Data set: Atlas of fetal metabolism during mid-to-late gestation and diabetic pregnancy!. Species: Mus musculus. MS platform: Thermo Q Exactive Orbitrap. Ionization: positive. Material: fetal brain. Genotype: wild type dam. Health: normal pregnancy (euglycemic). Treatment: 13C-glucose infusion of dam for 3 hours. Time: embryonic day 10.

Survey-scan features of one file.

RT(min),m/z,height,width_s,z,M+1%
8.18,88.040,9.6e4,28,-,-
8.18,116.034,8.4e4,19,-,-
8.18,485.127,8.3e4,12,-,-
8.18,156.069,7.9e4,13,-,-
8.18,271.103,4.5e4,16,-,-
8.18,157.083,3.4e4,35,-,-
8.23,404.160,2.1e5,19,-,-
8.23,156.024,9.5e4,47,-,-
8.23,330.072,7.7e4,19,-,-
8.23,610.230,6.9e4,13,-,-
8.23,238.091,5.0e4,13,-,-
8.23,200.076,4.6e4,16,-,-
8.23,308.063,4.1e4,13,-,-
8.28,511.095,2.0e5,16,1,15
8.28,378.069,1.2e5,16,-,-
8.28,360.149,8.3e4,55,-,-
8.28,212.126,8.2e4,22,-,-
8.28,560.077,6.9e4,16,-,-
8.28,459.183,5.4e4,13,-,-
8.28,283.281,5.3e4,144,-,-
8.28,83.061,2.4e4,41,-,-
8.34,431.071,1.8e5,19,-,-
8.34,306.074,1.4e5,22,-,-
8.34,282.117,1.0e5,19,-,-
8.34,156.069,1.0e5,35,-,-
8.34,156.055,9.3e4,41,-,-
8.34,112.051,9.1e4,19,-,-
8.34,164.055,8.2e4,16,-,-
8.34,156.128,7.9e4,44,-,-
8.34,156.026,6.3e4,47,-,-
8.34,333.168,5.2e4,41,-,-
8.34,494.129,5.0e4,13,-,-
8.34,156.102,4.7e4,35,-,-
8.34,302.062,4.5e4,19,-,-
8.34,288.064,4.4e4,19,-,-
8.34,176.031,3.6e4,19,-,-
8.34,161.091,3.5e4,13,-,-
8.34,260.087,3.4e4,13,-,-
8.34,156.050,3.3e4,32,-,-
8.34,134.081,3.3e4,32,-,-
8.34,129.066,2.1e4,41,-,-
8.39,205.081,3.0e5,22,1,10
8.39,700.147,9.3e4,13,-,-
8.39,356.086,8.0e4,19,-,-
8.39,384.055,5.3e4,13,-,-
8.39,252.143,5.0e4,587,-,-
8.39,111.055,5.0e4,47,-,-
8.39,340.027,4.0e4,22,-,-
8.39,279.128,3.9e4,16,-,-
8.39,210.060,3.4e4,22,-,-
8.39,791.151,3.1e4,16,-,-
8.39,423.181,2.7e4,35,-,-
8.39,170.117,2.3e4,118,-,-
8.39,453.323,2.0e4,86,-,-
8.39,156.104,1.8e4,28,-,-
8.39,244.190,1.6e4,128,-,-
8.44,234.024,2.1e5,22,-,-
8.44,172.071,1.4e5,22,-,-
8.44,184.096,1.1e5,16,-,-
8.44,445.059,1.1e5,16,-,-
8.44,159.112,8.4e4,35,-,-
8.44,216.014,7.7e4,19,-,-
8.44,264.047,7.0e4,38,-,-
8.44,519.177,6.3e4,32,-,-
8.44,367.111,6.0e4,22,-,-
8.44,212.051,6.0e4,38,-,-
8.44,442.184,3.8e4,13,-,-
8.44,264.054,3.7e4,28,-,-
8.44,473.134,3.2e4,22,-,-
8.44,141.113,2.4e4,128,-,-
8.44,248.169,2.3e4,260,-,-
8.44,359.095,2.1e4,13,-,-
8.44,247.047,1.9e4,44,-,-
8.44,174.087,1.6e4,38,-,-
8.50,819.122,3.0e5,16,1,31
8.50,325.042,1.8e5,19,1,27
8.50,213.039,1.8e5,16,-,-
8.50,634.112,1.8e5,13,-,-
8.50,400.243,9.9e4,460,-,-
8.50,290.019,9.6e4,19,-,-
8.50,250.092,9.6e4,35,-,-
8.50,519.125,8.7e4,19,-,-
8.50,630.069,8.2e4,19,1,26
8.50,260.052,8.1e4,19,-,-
8.50,422.034,5.9e4,19,-,-
8.50,342.068,5.1e4,16,-,-
8.50,263.049,4.9e4,28,-,-
8.50,255.063,4.4e4,19,-,-
8.50,841.103,4.1e4,16,-,-
8.50,235.117,3.7e4,135,-,-
8.50,734.566,3.0e4,38,-,-
8.50,299.304,2.7e4,128,-,-
8.50,166.086,2.6e4,128,-,-
8.50,165.113,2.1e4,122,-,-
8.50,249.998,1.9e4,16,-,-
8.50,177.054,1.6e4,63,-,-
8.50,347.166,1.6e4,13,-,-
8.55,168.029,2.8e5,19,-,-
8.55,191.066,2.6e5,22,1,7
8.55,611.097,1.7e5,19,1,39
8.55,639.070,1.3e5,13,-,-
8.55,212.010,1.3e5,22,-,-
8.55,212.130,1.1e5,38,-,-
8.55,213.094,1.1e5,60,-,-
8.55,615.152,1.0e5,19,1,29
8.55,614.106,8.5e4,19,-,-
8.55,211.961,8.1e4,10,-,-
8.55,138.055,6.0e4,19,-,-
8.55,257.041,5.9e4,19,-,-
8.55,195.016,5.3e4,16,-,-
8.55,315.105,5.0e4,16,-,-
8.55,348.069,4.7e4,31,-,-
8.55,280.262,4.6e4,108,-,-
8.55,212.001,4.3e4,13,-,-
8.55,300.037,4.1e4,22,-,-
8.55,180.087,3.8e4,35,-,-
8.55,405.008,3.2e4,13,-,-
8.55,631.133,3.2e4,19,-,-
8.55,176.066,3.1e4,16,-,-
8.55,317.064,3.1e4,19,-,-
8.55,150.018,3.0e4,13,-,-
8.55,106.086,3.0e4,192,-,-
8.55,630.129,2.8e4,19,-,-
8.55,329.004,2.8e4,366,-,-
8.55,192.061,1.8e4,25,-,-
8.55,257.168,1.5e4,38,-,-
8.55,284.294,1.5e4,119,-,-
8.60,235.092,2.8e5,22,1,11
8.60,146.027,2.2e5,31,1,14
8.60,564.096,8.2e4,13,-,-
8.60,491.031,5.1e4,25,-,-
8.60,433.052,5.0e4,19,-,-
8.60,450.017,3.4e4,25,-,-
8.60,171.137,2.9e4,105,-,-
8.60,193.032,2.1e4,25,-,-
8.60,295.095,1.9e4,19,-,-
8.60,156.090,1.8e4,25,-,-
8.66,749.105,1.5e5,16,1,33
8.66,431.045,8.4e4,22,1,37
8.66,375.043,5.6e4,16,-,-
8.66,214.014,4.0e4,19,-,-
8.66,245.041,3.9e4,16,-,-
8.66,175.082,2.9e4,13,-,-
8.66,262.068,2.9e4,19,-,-
8.66,382.133,2.7e4,22,-,-
8.66,157.097,2.7e4,125,-,-
8.66,156.087,2.6e4,28,-,-
8.66,116.107,1.4e4,19,-,-
8.71,325.091,3.0e5,16,-,-
8.71,569.054,1.8e5,19,1,17
8.71,494.080,1.3e5,13,-,-
8.71,156.098,8.7e4,44,-,-
8.71,890.124,7.4e4,13,-,-
8.71,156.071,7.0e4,12,-,-
8.71,141.981,6.8e4,22,-,-
8.71,710.072,6.5e4,16,-,-
8.71,142.020,6.0e4,16,-,-
8.71,142.043,5.6e4,13,-,-
8.71,241.048,5.5e4,19,-,-
8.71,250.050,4.9e4,19,-,-
8.71,156.085,4.2e4,35,-,-
8.71,156.130,3.8e4,22,-,-
8.71,212.074,3.3e4,47,-,-
8.71,382.199,3.0e4,35,-,-
8.71,297.095,2.4e4,16,-,-
8.71,161.128,2.4e4,22,-,-
8.71,82.052,2.0e4,35,-,-
8.76,234.076,2.5e5,38,-,-
8.76,565.081,1.8e5,12,-,-
8.76,305.026,1.8e5,16,-,-
8.76,446.045,8.8e4,12,-,-
8.76,220.003,6.3e4,16,-,-
8.76,125.071,4.1e4,250,-,-
8.76,232.140,3.9e4,16,-,-
8.76,327.007,3.6e4,115,-,-
8.76,143.023,3.5e4,22,-,-
8.76,261.119,2.8e4,16,-,-
8.76,449.109,2.6e4,16,-,-
8.76,166.097,1.9e4,115,-,-
8.76,304.160,1.6e4,31,-,-
8.76,187.096,1.1e4,22,-,-
8.81,276.154,2.4e5,19,1,11
8.81,268.102,1.7e5,22,-,-
8.81,221.076,1.1e5,19,-,-
8.81,142.032,7.1e4,16,-,-
8.81,142.070,6.6e4,19,-,-
8.81,142.007,6.5e4,22,-,-
8.81,639.122,5.6e4,12,-,-
8.81,142.046,5.2e4,16,-,-
8.81,142.021,5.1e4,15,-,-
8.81,142.036,1.8e4,16,-,-
8.81,434.333,1.7e4,54,-,-
8.81,153.127,1.1e4,54,-,-
8.86,164.008,3.3e5,25,-,-
8.86,249.079,1.1e5,19,-,-
8.86,250.082,7.0e4,12,-,-
8.86,349.053,6.8e4,19,-,-
8.86,205.034,5.1e4,25,-,-
8.86,184.055,4.7e4,16,-,-
8.86,212.071,4.6e4,12,-,-
8.86,379.935,4.5e4,16,-,-
8.86,146.044,3.6e4,12,-,-
8.86,223.074,3.1e4,22,-,-
8.86,183.149,3.1e4,28,-,-
8.86,136.096,3.0e4,22,-,-
8.86,179.982,2.8e4,19,-,-
8.86,365.205,2.2e4,374,-,-
8.86,173.080,2.0e4,544,-,-
8.86,220.181,1.6e4,327,-,-
8.86,179.048,1.6e4,51,-,-
8.86,236.112,1.5e4,119,-,-
8.86,186.123,1.4e4,16,-,-
8.92,338.075,2.8e5,19,1,9
8.92,502.943,7.6e4,12,-,-
8.92,261.984,5.6e4,19,-,-
8.92,248.086,4.4e4,19,-,-
8.92,557.877,3.6e4,16,-,-
8.92,457.924,3.3e4,16,-,-
8.92,443.941,2.5e4,13,-,-
8.92,655.855,2.2e4,13,-,-
8.92,260.010,1.6e4,22,-,-
8.92,217.081,1.5e4,93,-,-
8.92,305.108,1.5e4,12,-,-
8.97,459.901,2.4e5,16,-,-
8.97,335.072,2.1e5,19,1,11
8.97,144.982,2.0e5,28,-,-
8.97,146.980,8.9e4,25,-,-
8.97,203.006,7.1e4,28,-,-
8.97,88.112,5.3e4,22,-,-
8.97,618.448,5.3e4,35,-,-
8.97,240.002,4.9e4,13,-,-
8.97,481.883,4.2e4,16,-,-
8.97,184.024,4.0e4,19,-,-
8.97,186.160,3.9e4,38,-,-
8.97,337.979,3.1e4,13,-,-
8.97,618.573,2.9e4,41,-,-
8.97,618.698,2.8e4,38,-,-
8.97,248.052,2.6e4,16,-,-
8.97,270.063,2.6e4,19,-,-
8.97,300.982,1.8e4,32,-,-
8.97,507.916,1.5e4,13,-,-
9.02,196.961,3.1e5,19,-,-
9.02,416.859,3.0e5,25,1,5
9.02,98.984,2.2e5,19,-,-
9.02,324.058,2.2e5,25,1,14
9.02,136.061,2.0e5,22,1,9
9.02,338.085,1.6e5,31,1,15
9.02,140.010,1.1e5,22,-,-
9.02,116.011,8.1e4,19,-,-
9.02,205.081,7.5e4,19,-,-
9.02,492.006,5.6e4,19,-,-
9.02,514.836,5.4e4,22,-,-
9.02,400.899,4.7e4,22,-,-
9.02,218.983,3.9e4,54,-,-
9.02,120.966,3.9e4,25,-,-
9.02,706.510,2.6e4,38,-,-
9.02,294.937,2.4e4,16,-,-
9.02,549.398,2.4e4,41,-,-
9.02,392.913,2.3e4,16,-,-
9.02,239.924,2.3e4,16,-,-
9.02,233.112,2.2e4,13,-,-
9.02,198.112,1.7e4,122,-,-
9.02,139.050,1.4e4,466,-,-
9.07,433.885,2.1e5,25,-,-
9.07,279.046,1.9e5,16,-,-
9.07,414.882,1.2e5,32,-,-
9.07,531.862,7.0e4,25,-,-
9.07,218.942,5.4e4,22,-,-
9.07,278.062,4.7e4,25,-,-
9.07,366.080,3.8e4,22,-,-
9.07,414.895,3.7e4,22,-,-
9.07,629.838,3.2e4,19,-,-
9.07,337.114,2.9e4,32,-,-
9.07,448.042,2.8e4,16,-,-
9.07,588.084,2.7e4,16,-,-
9.07,210.060,2.0e4,28,-,-
9.07,161.992,1.8e4,22,-,-
9.07,612.812,1.7e4,13,-,-
9.07,165.018,1.7e4,13,-,-
9.07,626.813,1.7e4,22,-,-
9.07,399.903,1.4e4,13,-,-
9.07,416.880,1.4e4,16,-,-
9.07,562.152,1.1e4,13,-,-
9.13,190.107,2.0e5,400,-,-
9.13,617.947,1.7e5,35,-,-
9.13,618.072,1.5e5,41,-,-
9.13,438.841,1.5e5,25,-,-
9.13,617.821,1.2e5,41,2,72
9.13,353.919,6.3e4,35,-,-
9.13,545.042,5.1e4,16,-,-
9.13,706.367,4.6e4,48,-,-
9.13,184.098,4.0e4,22,-,-
9.13,112.051,3.5e4,22,-,-
9.13,430.860,3.0e4,35,-,-
9.13,264.089,2.7e4,22,-,-
9.13,643.019,2.5e4,13,-,-
9.13,110.060,2.5e4,22,-,-
9.13,346.039,2.5e4,19,-,-
9.13,452.083,1.9e4,13,-,-
9.13,279.685,1.9e4,29,-,-
9.13,764.940,1.8e4,13,-,-
9.13,260.052,1.8e4,41,-,-
9.13,654.768,1.8e4,25,-,-
9.13,321.128,1.6e4,19,-,-
9.13,634.793,1.3e4,16,-,-
9.13,111.117,1.3e4,223,-,-
9.13,549.286,1.1e4,16,3,129
9.18,203.052,2.9e5,19,1,7
9.18,227.222,1.8e5,35,1,12
9.18,152.070,1.3e5,19,-,-
9.18,215.102,1.0e5,19,1,18
9.18,244.078,8.3e4,22,-,-
9.18,336.893,7.1e4,35,-,-
9.18,212.064,6.3e4,22,-,-
9.18,706.081,6.1e4,38,-,-
9.18,706.224,5.4e4,47,-,-
9.18,617.696,5.3e4,41,-,-
9.18,243.025,5.0e4,25,-,-
9.18,184.047,4.9e4,48,-,-
9.18,469.048,4.8e4,19,-,-
9.18,257.148,4.4e4,141,-,-
9.18,290.170,3.8e4,16,-,-
9.18,528.837,3.3e4,32,-,-
9.18,153.074,2.7e4,16,-,-
9.18,142.086,2.5e4,509,-,-
9.18,536.817,2.4e4,25,-,-
9.18,172.096,2.3e4,591,-,-
9.18,460.822,2.2e4,19,-,-
9.18,705.794,2.1e4,44,1,58
9.18,180.065,2.0e4,13,-,-
9.18,706.653,1.9e4,60,-,-
9.18,201.086,1.7e4,13,-,-
9.18,114.055,1.5e4,320,-,-
9.18,308.108,1.4e4,12,-,-
9.18,664.999,1.4e4,13,-,-
9.18,126.102,1.4e4,13,-,-
9.18,184.180,1.2e4,19,-,-
9.18,287.221,1.1e4,38,-,-
9.23,261.036,8.3e4,19,1,24
9.23,228.122,4.5e4,155,-,-
9.23,262.091,4.1e4,35,-,-
9.23,283.018,3.7e4,22,-,-
9.23,219.005,2.8e4,16,-,-
9.23,389.130,2.8e4,32,-,-
9.23,237.015,2.6e4,16,-,-
9.23,436.877,2.5e4,25,-,-
9.23,213.047,2.4e4,16,-,-
9.23,247.103,1.9e4,16,-,-
9.23,244.117,1.7e4,168,-,-
9.23,415.883,1.7e4,25,-,-
9.23,273.953,1.5e4,25,-,-
9.29,188.031,1.4e5,19,-,-
9.29,618.197,1.3e5,41,-,-
9.29,273.036,1.1e5,19,1,25
9.29,282.099,9.5e4,35,1,14
9.29,192.987,9.1e4,19,-,-
9.29,500.021,7.6e4,22,1,21
9.29,174.015,6.3e4,19,-,-
9.29,358.874,5.2e4,22,-,-
9.29,256.927,5.0e4,38,-,-
9.29,313.028,4.4e4,19,-,-
9.29,705.938,3.8e4,47,-,-
9.29,347.166,2.9e4,16,-,-
9.29,408.105,2.7e4,19,-,-
9.29,308.072,2.6e4,51,-,-
9.29,191.041,2.5e4,16,-,-
9.29,212.032,2.4e4,16,-,-
9.29,436.864,2.2e4,29,-,-
9.29,218.124,2.1e4,25,-,-
9.29,321.057,2.0e4,29,-,-
9.29,482.994,1.8e4,16,-,-
9.29,357.932,1.6e4,35,-,-
9.29,304.031,1.5e4,19,-,-
9.29,226.154,1.4e4,22,-,-
9.34,240.924,5.8e4,25,-,-
9.34,291.046,4.6e4,19,-,-
9.34,303.046,4.3e4,22,-,-
9.34,278.909,4.0e4,19,-,-
9.34,176.961,3.4e4,48,-,-
9.34,338.900,3.4e4,29,-,-
9.34,308.075,3.1e4,29,-,-
9.34,332.052,2.9e4,22,-,-
9.34,346.123,1.3e4,13,-,-
9.34,189.123,8.6e3,22,-,-
9.39,231.010,8.3e4,16,-,-
9.39,589.042,7.7e4,16,-,-
9.39,665.036,5.7e4,16,-,-
9.39,142.948,5.4e4,32,-,-
9.39,333.058,3.6e4,22,-,-
9.39,209.992,3.6e4,16,-,-
9.39,250.037,3.4e4,41,-,-
9.39,502.984,3.0e4,16,-,-
9.39,316.031,2.3e4,16,-,-
9.39,158.096,1.4e4,115,-,-
9.39,667.043,1.4e4,13,-,-
9.39,616.174,1.2e4,48,-,-
9.44,405.008,2.3e5,22,1,18
9.44,226.055,2.2e5,25,1,7
9.44,212.011,1.4e5,41,-,-
9.44,587.097,1.1e5,16,1,47
